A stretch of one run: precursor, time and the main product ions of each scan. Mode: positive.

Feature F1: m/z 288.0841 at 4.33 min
145.055	25
146.056	35
200.078	28
203.112	20
214.085	24
216.066	54
230.057	29
245.070	27
273.030	26
273.068	100
274.059	15
275.076	22
276.100	22
286.140	17

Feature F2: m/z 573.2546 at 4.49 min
131.003	5
164.151	4
166.965	4
187.154	7
229.075	4
252.070	4
305.045	5
343.150	5
351.084	6
405.174	7
450.213	5
485.306	5
543.188	5
573.254	100

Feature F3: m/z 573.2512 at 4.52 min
109.027	18
117.071	11
127.038	13
145.036	15
263.098	10
300.120	10
304.123	14
344.144	18
361.024	14
369.130	10
391.111	12
406.096	12
571.232	47
573.253	100

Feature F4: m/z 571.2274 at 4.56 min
109.027	7
117.069	28
127.037	8
147.056	7
159.116	53
160.117	7
177.128	14
201.132	7
231.055	6
305.167	8
323.176	39
324.179	23
389.171	5
571.228	100

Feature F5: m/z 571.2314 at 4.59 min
159.118	56
177.128	19
178.130	13
233.129	18
308.056	12
316.845	14
323.181	22
406.205	14
420.173	14
449.056	12
452.283	12
496.261	14
569.297	100
571.224	65

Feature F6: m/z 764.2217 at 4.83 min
365.062	12
371.059	8
380.084	6
386.082	7
395.110	100
396.115	15
578.162	9
578.667	3

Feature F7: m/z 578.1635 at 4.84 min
290.227	11
299.035	19
326.142	13
343.071	14
362.056	34
365.056	12
371.058	100
374.054	13
377.291	26
380.069	13
395.112	13
401.117	14
402.105	12
578.158	98

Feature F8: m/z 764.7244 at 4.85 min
365.063	11
380.085	6
395.110	100
396.113	15
578.162	9
578.663	3

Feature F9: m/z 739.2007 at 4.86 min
335.055	4
358.099	4
365.065	10
365.098	33
366.101	6
367.085	4
373.135	6
380.093	4
395.110	100
396.110	26
397.137	4

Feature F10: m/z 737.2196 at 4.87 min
335.058	8
365.099	46
366.066	3
366.101	10
367.078	6
395.110	100
396.114	26
397.120	4

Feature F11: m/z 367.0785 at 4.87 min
113.057	10
133.099	13
133.971	13
135.076	15
142.999	10
155.113	13
185.134	10
216.984	10
217.033	12
285.120	10
365.100	40
365.162	20
365.230	15
367.082	100

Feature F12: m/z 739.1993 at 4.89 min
365.059	5
365.098	34
366.107	3
380.097	6
395.111	100
396.111	16
397.125	5
729.097	4

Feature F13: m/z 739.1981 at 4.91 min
96.922	11
256.019	12
313.214	11
365.008	17
365.051	12
365.101	34
367.084	27
381.123	11
395.108	100
396.120	39
397.112	13
405.391	15
415.133	11
643.753	14

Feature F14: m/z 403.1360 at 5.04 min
205.075	46
239.043	61
241.054	36
257.044	40
269.047	79
269.121	57
271.096	37
287.053	64
299.050	34
356.092	40
365.159	34
373.090	100
379.077	76
388.047	46

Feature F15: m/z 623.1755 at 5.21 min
291.932	14
307.065	13
309.948	17
329.040	20
330.035	15
401.074	54
407.094	32
409.030	14
409.081	20
410.087	21
416.101	24
593.133	14
600.653	13
623.174	100

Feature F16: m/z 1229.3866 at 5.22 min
395.072	20
396.076	3
410.096	5
425.121	100
426.125	21
427.126	3
827.253	15
828.258	5

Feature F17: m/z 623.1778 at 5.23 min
189.993	10
246.920	8
320.033	18
323.053	8
394.061	11
401.070	100
407.085	9
409.083	35
416.090	32
421.098	8
425.097	10
441.121	8
608.172	12
623.172	47

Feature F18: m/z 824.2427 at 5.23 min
395.074	28
396.079	5
401.071	4
410.095	9
416.095	3
425.120	100
426.122	14
623.178	6
623.681	4

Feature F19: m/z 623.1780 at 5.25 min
257.083	9
312.061	16
317.045	11
320.036	10
329.038	11
387.110	12
399.808	9
401.066	100
402.070	20
416.093	25
425.116	17
593.129	12
615.662	11
623.182	43

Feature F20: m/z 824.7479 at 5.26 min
395.073	23
396.072	4
410.093	4
411.105	3
425.120	100
426.130	18

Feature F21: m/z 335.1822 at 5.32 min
105.067	4
123.113	5
145.027	6
145.043	9
156.004	4
201.022	9
207.058	6
258.851	8
261.025	4
299.929	6
317.083	6
318.201	5
327.096	7
335.183	100

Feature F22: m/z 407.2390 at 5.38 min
177.056	2
189.111	2
197.074	2
233.017	2
347.223	2
355.234	2
366.163	3
367.181	2
389.120	3
390.127	4
391.997	2
403.143	5
404.137	3
407.241	100

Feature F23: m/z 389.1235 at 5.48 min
117.033	10
123.083	11
145.028	13
147.114	11
155.089	16
177.058	32
296.040	12
313.068	36
331.084	21
332.086	10
356.088	32
370.132	20
374.102	17
389.128	100

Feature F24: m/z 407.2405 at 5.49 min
193.132	11
211.081	10
241.116	11
260.063	15
276.063	12
282.062	12
301.028	9
325.162	13
333.161	14
372.098	9
374.107	12
375.074	11
390.093	9
407.240	100

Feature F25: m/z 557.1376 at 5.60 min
181.011	14
298.084	24
326.082	17
343.078	13
344.084	17
359.111	100
359.161	9
360.110	33
372.055	29
391.116	9
421.041	11
433.084	31
437.072	11
451.094	27

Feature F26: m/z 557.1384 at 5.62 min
239.058	7
256.027	9
289.141	7
298.085	12
339.084	10
344.084	9
359.113	100
360.128	21
397.073	8
405.046	9
415.064	14
433.079	19
435.049	10
437.138	9

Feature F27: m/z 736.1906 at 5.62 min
298.081	3
359.109	14
366.070	4
379.245	45
380.255	6
381.094	100
382.100	12
419.080	4
451.094	3

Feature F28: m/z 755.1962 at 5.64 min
189.054	14
330.790	10
365.066	18
366.071	10
379.242	36
380.086	14
380.247	18
381.089	61
382.093	18
395.109	100
396.113	59
483.968	16
521.510	12
697.072	10

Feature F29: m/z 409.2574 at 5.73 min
199.178	7
208.038	9
214.955	6
267.084	8
317.143	9
319.003	7
325.200	5
367.127	15
407.242	13
409.256	100

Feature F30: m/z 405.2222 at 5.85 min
183.029	10
193.017	12
249.049	10
251.118	8
270.180	10
271.060	8
281.116	7
284.118	8
287.114	12
295.055	10
324.217	7
352.259	12
357.155	8
405.223	100

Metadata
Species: Citrus sinensis
MS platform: maXis 4G
Study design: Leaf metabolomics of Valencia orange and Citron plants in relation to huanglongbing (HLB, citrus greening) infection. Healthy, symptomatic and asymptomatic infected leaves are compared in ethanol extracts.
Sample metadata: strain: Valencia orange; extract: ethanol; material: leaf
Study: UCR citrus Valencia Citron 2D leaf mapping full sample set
